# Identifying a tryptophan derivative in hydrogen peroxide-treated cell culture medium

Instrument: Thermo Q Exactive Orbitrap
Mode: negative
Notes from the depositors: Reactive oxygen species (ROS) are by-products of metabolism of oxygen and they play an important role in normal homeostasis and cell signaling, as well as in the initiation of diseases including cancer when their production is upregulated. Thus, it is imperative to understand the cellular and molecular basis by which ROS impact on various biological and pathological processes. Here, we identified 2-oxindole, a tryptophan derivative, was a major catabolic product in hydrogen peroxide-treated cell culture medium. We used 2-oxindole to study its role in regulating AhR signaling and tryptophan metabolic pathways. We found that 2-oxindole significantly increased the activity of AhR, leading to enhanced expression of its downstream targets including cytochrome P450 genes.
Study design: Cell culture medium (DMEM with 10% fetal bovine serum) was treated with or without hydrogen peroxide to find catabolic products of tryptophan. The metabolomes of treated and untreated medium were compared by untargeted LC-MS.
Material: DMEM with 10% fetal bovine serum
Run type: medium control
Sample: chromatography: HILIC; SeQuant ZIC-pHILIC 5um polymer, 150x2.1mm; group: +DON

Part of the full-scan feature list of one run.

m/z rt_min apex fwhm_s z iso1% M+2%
83.0240 15.34 1.2e5 39 - - -
145.0511 15.34 7.6e4 50 - - -
136.0507 15.34 4.6e4 18 - - -
186.0780 15.34 2.7e4 46 - - -
147.0668 15.34 2.3e4 53 - - -
95.0240 15.34 2.1e4 57 - - -
94.9961 15.37 5.1e4 10 - - -
210.9312 15.39 6.1e4 155 - - -
91.0290 15.41 5.7e4 53 - - -
122.0350 15.41 5.4e4 46 - - -
107.0433 15.41 4.3e4 54 - - -
133.0510 15.41 4.0e4 63 - - -
120.0557 15.41 3.9e4 48 - - -
110.0349 15.41 3.2e4 63 - - -
123.0554 15.41 2.7e4 82 - - -
175.0620 15.41 2.4e4 17 - - -
121.0397 15.41 2.3e4 48 - - -
91.0055 15.41 2.1e4 25 - - -
131.0353 15.44 6.5e4 18 - - -
130.0401 15.44 2.9e4 50 - - -
90.0087 15.44 2.8e4 11 - - -
171.0670 15.44 2.3e4 40 - - -
154.9647 15.48 1.6e5 14 - - -
286.9121 15.48 3.3e4 194 - - -
136.9486 15.53 4.2e4 205 - - -
309.0779 15.55 8.2e4 14 - - -
307.0713 15.55 2.2e4 12 - - -
83.0240 15.57 1.4e5 44 - - -
174.9541 15.60 7.2e4 42 - - -
93.0179 15.60 5.0e4 32 - - -
96.9419 15.62 2.5e4 17 - - -
109.0397 15.67 1.3e5 63 - - -
132.0557 15.67 8.6e4 48 - - -
163.0618 15.67 5.9e4 47 - - -
148.0507 15.67 5.0e4 48 - - -
121.0509 15.67 3.5e4 48 - - -
105.0448 15.67 3.2e4 53 - - -
150.0664 15.67 3.1e4 51 - - -
134.0350 15.67 3.0e4 47 - - -
157.0513 15.67 2.9e4 44 - - -
